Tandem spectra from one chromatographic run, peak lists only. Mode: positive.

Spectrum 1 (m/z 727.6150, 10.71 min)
133.103 41
165.034 40
184.886 44
185.011 42
226.950 66
245.212 43
257.094 43
265.961 39
275.319 38
283.219 37
300.292 42
305.182 51
309.131 39
311.263 77
329.171 41
338.271 39
346.252 46
362.927 39
385.132 45
394.257 40
421.290 40
431.380 43
495.780 41
542.433 39
557.349 43
592.817 40
599.380 42
662.422 39
664.785 45
681.526 41
685.437 48
686.430 62
724.554 65
725.144 100
725.427 42
725.494 46

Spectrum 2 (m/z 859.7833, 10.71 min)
173.079 5
174.935 4
224.125 5
226.950 9
227.954 4
233.078 5
240.974 4
294.992 4
315.154 12
327.144 4
355.288 4
362.918 7
375.189 4
388.851 5
392.903 4
403.124 4
421.196 4
441.297 100
442.300 21
443.297 7
443.380 4
459.307 4
507.346 4
513.166 4
521.184 4
540.793 4
565.354 4
644.498 4
655.348 4
743.471 4
826.546 4
855.613 5
856.590 5
856.665 7
857.580 6
858.087 4

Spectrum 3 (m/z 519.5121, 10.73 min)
133.103 30
151.040 24
185.886 23
193.117 29
217.194 23
235.129 32
235.212 26
236.299 26
243.082 25
256.219 24
270.314 72
277.171 29
283.119 28
284.261 24
291.190 68
296.295 23
297.111 25
330.847 27
350.310 24
351.384 34
380.997 25
405.220 27
430.830 25
435.792 25
441.295 75
442.295 38
442.434 27
451.216 29
473.367 23
485.307 25
516.308 27
517.218 56
517.300 31
517.379 100
517.430 38

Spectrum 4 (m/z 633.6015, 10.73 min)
122.094 18
149.058 15
158.961 53
161.091 16
193.119 16
211.095 33
220.175 17
226.950 100
227.960 15
275.160 16
280.154 16
290.301 24
291.229 16
294.934 22
307.226 16
317.218 28
320.246 17
335.157 22
361.000 18
362.924 47
381.078 16
382.330 17
430.916 61
441.309 26
477.353 27
498.901 24
506.391 17
570.411 20
587.429 50
601.471 16
613.476 16
617.441 17
630.422 18
630.464 18
631.343 22
631.445 17

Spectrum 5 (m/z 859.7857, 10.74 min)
165.019 3
165.052 3
218.919 3
226.950 5
227.957 7
229.136 3
247.204 3
249.138 3
315.178 3
317.170 3
345.168 3
362.924 3
365.186 3
376.099 3
434.866 3
441.050 3
441.298 100
441.376 5
442.304 19
442.389 3
443.307 6
444.311 3
445.343 4
447.915 3
459.299 3
515.368 3
522.811 3
542.831 3
550.204 3
556.860 3
629.383 3
643.377 4
664.769 3
709.483 3
735.361 3
856.193 3

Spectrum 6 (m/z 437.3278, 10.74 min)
121.103 47
149.136 57
172.120 52
184.891 58
184.986 48
233.202 49
252.889 48
267.091 45
322.250 58
330.022 46
357.275 54
362.196 48
368.116 42
380.387 49
394.379 60
395.300 51
395.336 47
399.334 49
404.748 47
434.284 100
434.344 89
435.352 92
437.330 58

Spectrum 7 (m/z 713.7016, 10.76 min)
150.122 19
172.985 23
175.949 21
208.107 23
217.101 37
226.951 18
237.242 22
240.906 19
243.166 27
245.100 26
251.029 19
277.091 22
282.285 18
289.187 19
297.234 25
338.930 22
339.281 19
366.213 19
371.828 21
429.340 19
440.945 18
443.322 20
444.875 20
468.306 20
489.497 19
513.359 19
525.412 19
537.471 19
555.447 19
691.508 19
710.472 28
710.510 21
710.566 25
711.104 19
711.427 100
711.539 39

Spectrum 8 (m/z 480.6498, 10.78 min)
94.067 6
97.100 7
109.103 6
115.038 6
147.112 7
158.959 6
183.110 6
197.080 6
217.106 7
228.098 6
242.284 7
243.293 6
254.289 11
256.263 8
256.303 6
257.262 6
265.160 6
307.182 7
315.138 7
343.233 8
406.330 8
410.226 6
411.230 7
437.335 6
441.297 100
442.301 41
443.309 12
464.512 7
465.456 6
465.517 7
477.271 6
477.355 7
478.285 7
478.338 7
478.436 8
478.554 7

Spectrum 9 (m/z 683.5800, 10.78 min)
109.064 54
144.113 64
209.043 58
226.953 100
229.205 59
237.114 56
243.132 56
258.041 56
273.239 62
295.241 59
301.186 58
323.272 73
337.137 54
338.253 68
349.183 56
357.207 54
373.207 68
381.214 54
388.851 59
429.291 57
441.307 93
455.385 56
463.886 63
483.975 56
525.371 54
551.350 68
599.379 84
613.335 80
616.467 70
620.450 56
621.424 60
680.412 79
680.960 78
681.406 75
681.464 75
681.511 58

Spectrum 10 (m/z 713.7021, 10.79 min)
122.094 24
123.094 24
175.148 27
196.962 27
217.108 100
225.103 24
226.952 49
230.216 29
247.166 26
262.226 23
265.966 25
271.089 26
280.153 24
327.007 24
351.178 34
371.314 24
378.198 23
389.349 30
391.201 27
411.408 25
431.913 23
443.334 35
443.871 24
444.331 35
444.869 25
521.443 30
542.381 30
634.540 29
636.441 30
649.432 27
649.498 27
657.525 27
710.368 26
710.520 34
711.429 98
711.562 31

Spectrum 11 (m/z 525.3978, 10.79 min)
165.126 3
184.891 4
233.194 2
253.877 2
270.315 7
280.143 3
320.861 2
388.845 4
441.305 2
459.274 2
480.509 3
483.343 3
506.472 2
507.439 2
522.418 3
522.595 100
523.279 3
523.381 4
523.599 53

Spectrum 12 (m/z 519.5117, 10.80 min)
122.094 13
136.122 7
164.141 7
181.053 8
209.116 8
226.946 6
270.316 9
273.180 7
275.161 7
291.193 100
292.195 37
351.895 8
387.254 10
389.173 6
413.967 7
440.261 8
442.297 9
476.086 7
477.307 9
487.559 7
490.877 9
512.171 7
517.221 11
517.380 42
517.847 6

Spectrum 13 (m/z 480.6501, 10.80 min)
151.116 5
158.964 6
163.113 5
209.041 4
225.068 5
228.237 5
243.940 5
256.300 5
257.272 7
275.095 6
307.242 5
315.104 5
318.323 4
326.335 5
380.283 5
386.775 4
397.381 5
413.283 7
419.357 4
436.321 5
441.235 5
441.296 100
441.374 6
442.297 28
443.313 8
462.375 5
463.326 4
464.523 11
474.294 5
477.309 8
478.302 7
478.526 4
478.772 5
479.108 4

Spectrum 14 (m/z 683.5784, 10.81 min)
105.068 51
109.018 49
130.993 52
138.028 53
143.071 52
147.081 51
171.067 57
189.131 66
211.152 72
226.960 87
229.118 53
252.874 52
275.204 68
279.222 67
315.161 60
322.190 51
327.141 54
347.253 66
353.270 53
359.098 52
371.269 51
450.266 60
483.202 56
546.433 100
591.297 51
603.391 61
614.349 55
615.428 75
617.406 61
648.354 61
667.543 57
679.501 82
680.411 77
680.707 52
681.477 86
681.540 56

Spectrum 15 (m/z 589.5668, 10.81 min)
132.086 11
171.062 12
173.078 18
179.139 13
194.158 11
235.136 12
263.142 11
273.187 11
277.218 11
283.186 12
287.156 12
291.194 43
292.195 14
305.240 12
344.293 11
360.177 11
361.198 12
372.370 13
404.921 12
420.034 12
446.330 22
499.369 11
500.757 11
519.399 100
519.614 12
520.405 48
522.421 21
524.839 12
527.326 11
543.412 11
554.371 13
573.445 21
577.890 12
586.455 12
587.425 57
589.574 11

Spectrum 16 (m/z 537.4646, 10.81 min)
94.982 7
122.095 8
123.097 8
171.093 8
185.130 9
185.152 11
205.193 7
211.025 11
219.099 7
233.182 7
233.212 7
236.135 7
243.089 7
255.232 15
284.334 21
296.292 8
298.303 7
318.793 11
354.371 7
362.928 9
458.950 14
467.416 9
469.362 100
470.362 64
470.427 7
477.345 8
487.388 11
499.320 8
521.480 8
522.539 9
534.307 8
534.421 12
534.871 9
535.327 27
535.380 21
535.564 8

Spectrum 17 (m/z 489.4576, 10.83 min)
151.074 22
158.963 19
163.145 18
184.065 19
231.137 20
265.963 27
284.923 19
315.291 22
318.855 18
319.097 19
319.139 21
343.090 18
352.899 20
356.929 22
387.244 18
389.300 68
390.306 29
392.299 18
403.315 41
415.315 40
416.320 29
419.311 46
419.358 21
421.339 25
423.224 26
438.138 20
442.384 22
445.389 20
447.329 30
449.339 25
450.356 25
486.469 19
487.281 21
487.328 39
487.370 100
487.504 33

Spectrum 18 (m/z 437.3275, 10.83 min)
171.137 58
184.886 67
185.892 82
194.152 63
201.204 60
223.149 60
226.952 65
238.117 68
241.166 75
243.247 60
261.016 60
271.083 65
277.118 72
289.076 63
301.967 73
321.115 68
343.082 58
365.335 60
371.162 82
376.277 73
391.028 60
392.366 72
434.289 70
434.414 87
434.468 67
435.173 72
435.222 57
435.286 50
435.341 100

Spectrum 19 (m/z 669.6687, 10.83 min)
111.118 26
137.057 24
151.042 22
152.118 27
158.961 22
186.888 22
189.142 28
190.886 23
194.077 26
219.107 24
226.951 57
234.227 23
235.120 25
235.215 35
236.127 24
297.053 32
313.176 25
315.291 25
349.190 26
356.249 22
362.923 26
375.174 27
376.292 22
383.186 25
389.341 24
401.273 22
433.237 23
519.405 27
531.395 34
548.268 26
584.349 23
602.493 22
604.481 22
629.368 22
667.406 100
667.499 79

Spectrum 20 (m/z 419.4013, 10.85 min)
127.147 77
138.861 39
149.024 58
178.171 60
187.011 41
207.211 51
211.207 51
226.949 58
228.002 53
274.155 68
275.157 52
277.085 56
281.891 37
283.263 49
285.871 44
287.144 41
291.156 39
293.171 77
322.143 39
333.160 40
344.126 45
349.184 53
351.783 37
359.287 40
374.843 45
379.274 43
386.148 43
401.316 42
402.355 40
416.306 63
416.389 45
417.141 66
417.212 42
417.291 59
417.327 100
417.447 64

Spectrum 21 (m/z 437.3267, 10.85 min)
119.036 59
131.083 44
172.115 56
179.106 100
184.886 58
203.066 41
210.127 62
225.112 45
261.167 41
265.990 62
320.869 46
321.140 49
321.872 51
335.146 53
361.337 52
371.162 35
376.323 55
388.835 42
399.044 55
403.744 46
416.131 46
417.216 42
421.347 53
434.284 72
434.418 47
434.983 42
435.230 41
435.329 47

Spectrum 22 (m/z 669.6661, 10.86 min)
155.065 27
156.991 25
158.966 48
199.099 25
226.954 72
227.240 27
229.130 23
234.114 30
265.963 26
269.954 29
273.233 23
306.022 23
324.218 25
334.236 24
347.193 26
349.239 24
362.926 47
423.310 24
430.908 26
461.284 23
467.218 23
477.340 23
492.129 22
500.396 26
501.343 22
519.398 25
562.387 22
581.376 27
599.385 24
602.516 25
624.332 25
666.454 29
666.539 23
667.402 100
667.473 58

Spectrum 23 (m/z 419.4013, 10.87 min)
98.096 14
121.101 14
123.119 16
125.132 13
133.082 15
133.098 15
139.138 14
149.023 100
216.913 29
233.178 15
259.242 16
271.070 14
275.169 18
275.199 22
276.186 14
283.256 14
289.171 14
293.167 17
293.194 15
303.109 17
309.174 15
323.276 16
325.825 15
349.196 14
351.283 14
353.151 20
357.294 16
359.294 17
360.332 17
379.232 18
384.208 19
401.345 17
416.318 14
416.424 26
417.243 35
417.327 28

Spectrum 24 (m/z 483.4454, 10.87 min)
97.101 6
107.090 5
151.079 6
152.113 6
189.063 6
201.174 7
206.041 24
207.045 6
217.051 6
228.235 8
228.258 6
257.301 6
282.279 7
287.141 6
339.147 5
347.894 7
355.368 6
357.351 6
359.309 6
419.317 6
441.296 100
442.298 46
443.313 8
464.543 6
465.324 5
465.510 6
468.322 8
469.328 11
479.347 6
480.549 60
480.755 5
481.261 72
481.360 6
481.411 6
481.550 40

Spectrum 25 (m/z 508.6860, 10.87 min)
94.065 38
98.035 35
128.951 38
155.107 38
158.964 34
167.062 34
167.104 37
179.062 36
183.094 48
184.885 34
195.096 35
199.158 38
223.155 35
251.253 38
265.131 33
297.228 32
306.907 33
312.333 41
339.202 32
340.357 33
408.255 42
421.209 35
422.251 32
441.295 100
442.300 74
443.303 35
443.348 37
461.365 41
463.370 35
464.461 32
467.356 42
504.540 43
506.373 48

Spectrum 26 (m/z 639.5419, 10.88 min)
143.083 47
166.061 36
170.085 36
173.153 37
184.041 38
195.130 37
198.976 38
200.103 38
226.948 52
227.956 52
228.024 63
250.015 36
283.262 65
287.161 48
357.159 38
364.946 42
369.183 41
374.235 37
380.198 37
391.178 37
393.211 37
415.203 38
445.848 38
525.372 37
553.388 43
573.408 46
577.397 40
581.728 45
591.389 43
593.425 45
617.382 38
636.471 50
636.488 50
637.414 90
637.474 78
637.513 100

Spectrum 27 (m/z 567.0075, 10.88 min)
118.078 29
149.093 28
151.145 22
158.962 65
160.047 27
205.079 22
223.213 33
226.949 92
235.203 22
253.211 24
255.230 22
264.277 27
265.163 22
265.955 30
296.340 23
297.791 24
318.213 23
357.272 25
362.926 54
383.335 25
391.190 22
398.396 33
430.911 100
441.304 24
504.907 27
525.295 22
530.328 23
547.338 50
547.524 26
564.206 22
564.429 36
564.536 23
565.349 44
565.381 32
565.396 37
565.441 54

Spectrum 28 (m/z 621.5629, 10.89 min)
135.119 19
143.069 18
153.126 16
159.115 17
184.884 24
192.192 16
195.100 32
211.144 18
221.106 19
226.950 36
236.214 16
265.963 19
270.278 15
289.174 15
291.192 18
321.155 15
337.168 25
363.941 17
415.248 16
437.232 19
444.382 16
449.323 44
484.324 27
529.522 16
551.527 23
555.403 30
574.377 16
577.551 22
607.397 17
612.916 18
613.414 15
618.406 49
618.452 17
618.926 15
619.394 63
619.448 100

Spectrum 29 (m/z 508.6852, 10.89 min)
121.072 21
139.148 21
169.129 25
195.099 17
198.045 18
215.097 22
215.182 17
226.949 22
228.021 18
233.081 22
235.231 18
243.117 20
256.262 46
256.297 29
257.927 17
263.126 26
264.275 23
270.314 22
282.319 22
312.323 30
319.158 22
321.159 22
410.433 18
428.258 18
441.300 100
442.296 18
445.328 18
464.372 18
467.335 17
478.551 20
491.385 17
493.542 18
505.395 38
506.316 42
506.365 32
506.393 24

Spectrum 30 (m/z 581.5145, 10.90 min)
95.087 12
99.046 18
102.043 14
138.133 14
148.959 14
153.092 12
158.964 13
173.080 17
187.106 12
202.038 14
216.937 12
217.121 12
221.100 15
221.148 12
226.958 14
275.166 13
279.998 15
284.302 13
293.208 17
294.215 13
299.276 17
337.837 14
362.930 12
386.247 12
395.855 12
472.416 12
487.190 12
516.372 12
530.493 12
539.408 13
543.396 12
545.416 100
546.420 28
547.427 18
579.360 33
579.459 37

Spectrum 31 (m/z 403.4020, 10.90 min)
97.101 52
122.101 60
132.986 54
147.075 51
158.969 61
184.889 48
190.129 52
216.120 49
252.096 46
265.966 51
279.232 54
297.328 47
337.230 49
369.233 55
383.285 47
401.246 100
401.335 72

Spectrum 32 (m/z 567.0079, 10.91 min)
105.078 14
129.988 21
132.099 18
158.960 91
177.164 16
197.978 13
199.990 13
215.100 15
226.951 100
243.288 14
251.204 13
254.218 12
261.145 14
271.133 12
275.171 16
286.282 15
338.188 18
362.926 36
430.913 72
460.299 14
483.333 12
518.957 13
522.877 13
523.324 19
531.442 13
547.313 12
549.627 13
563.378 13
563.467 16
563.847 14
564.466 19
564.595 17
564.854 21
565.208 13
565.379 31
565.436 20

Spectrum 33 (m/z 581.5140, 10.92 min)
149.095 18
150.135 16
161.132 19
164.923 18
197.075 16
200.954 18
209.085 18
226.951 30
242.924 22
248.141 19
253.227 17
255.225 18
275.201 34
276.202 18
286.205 20
293.213 25
303.195 19
332.185 16
441.336 21
453.321 22
459.395 17
515.412 25
536.492 17
545.419 100
546.421 35
551.341 22
559.881 23
578.417 19
578.472 29
579.255 18
579.311 23
579.361 48
579.422 39
579.455 54
579.609 16
579.668 17

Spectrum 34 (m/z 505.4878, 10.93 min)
133.087 56
150.025 45
180.779 44
184.109 50
184.886 56
208.200 40
245.113 43
253.872 42
264.132 43
270.317 71
295.174 42
305.178 50
307.309 46
308.811 41
321.220 47
359.316 45
379.939 43
411.260 52
421.246 44
422.419 44
437.235 74
441.227 40
441.291 76
442.294 55
456.351 42
461.374 40
473.403 45
488.523 40
495.253 44
499.597 56
502.498 60
502.809 54
503.281 80
503.365 87
503.404 100
503.499 79

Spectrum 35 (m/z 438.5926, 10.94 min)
158.123 59
168.032 46
188.995 40
214.247 63
214.267 46
222.221 54
243.295 37
250.281 45
252.179 54
253.255 64
290.242 36
304.279 43
315.151 100
329.815 52
369.150 54
371.173 65
373.202 57
378.904 70
379.288 42
383.446 37
397.350 69
400.697 36
402.232 46
419.387 39
420.398 40
422.351 37
424.435 52
436.341 70
436.444 42
436.484 38
436.721 36

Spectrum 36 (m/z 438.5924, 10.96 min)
95.085 64
151.068 57
191.176 68
205.117 57
215.101 55
216.934 84
227.199 71
239.163 99
242.284 70
243.289 54
253.248 61
253.876 68
257.142 72
269.779 54
277.212 80
286.310 59
301.174 59
301.324 58
312.293 58
322.152 72
350.327 67
391.364 59
397.349 100
408.948 59
411.108 62
435.338 55
436.302 65
436.478 55
437.067 71

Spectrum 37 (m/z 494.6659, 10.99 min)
90.974 12
150.025 16
165.076 13
171.000 17
173.080 17
223.165 14
225.206 14
226.952 100
235.143 16
238.118 14
252.262 18
255.279 13
259.031 13
288.982 16
294.941 24
309.098 13
359.210 15
381.784 13
403.238 16
416.353 13
425.348 12
427.280 12
429.331 14
430.977 13
455.311 55
456.317 28
457.309 13
463.773 17
464.442 14
489.809 15
491.398 26
492.379 14
492.441 17
492.547 23
492.781 14

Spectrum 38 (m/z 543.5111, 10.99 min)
112.048 29
120.937 39
125.121 35
134.858 30
135.006 33
139.111 35
142.936 28
163.111 34
165.163 32
184.890 28
187.074 39
205.122 30
217.198 27
218.120 30
235.216 33
249.070 31
261.188 33
265.071 30
274.166 44
275.188 36
289.165 30
291.194 100
305.151 31
307.257 27
329.255 28
340.021 30
343.268 39
403.314 32
486.766 29
501.325 33
502.404 32
538.471 30
540.311 52
540.408 28
541.279 31
541.412 65

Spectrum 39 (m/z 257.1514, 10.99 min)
59.045 68
150.025 54
181.049 66
189.085 100
255.130 54
255.187 75
255.215 80

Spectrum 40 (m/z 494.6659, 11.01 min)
121.101 14
131.080 20
145.100 13
158.963 32
173.128 12
177.125 14
192.950 15
203.104 15
226.951 27
227.091 14
242.279 15
290.361 13
295.004 13
311.306 18
312.322 15
320.198 13
324.299 12
325.310 17
330.802 14
354.313 15
362.930 14
378.317 15
381.804 12
409.146 16
425.219 16
452.416 14
453.780 31
455.310 100
456.315 25
481.365 12
491.372 14
492.346 12
492.499 20
492.542 16
494.662 28

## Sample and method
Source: Cyanobacteria
Acquired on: maXis
Preparation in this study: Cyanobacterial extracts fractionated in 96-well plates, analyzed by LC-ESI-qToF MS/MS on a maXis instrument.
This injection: method: LC-ESI-qToF MS/MS, maXis
Project: Cyanobacteria
Repository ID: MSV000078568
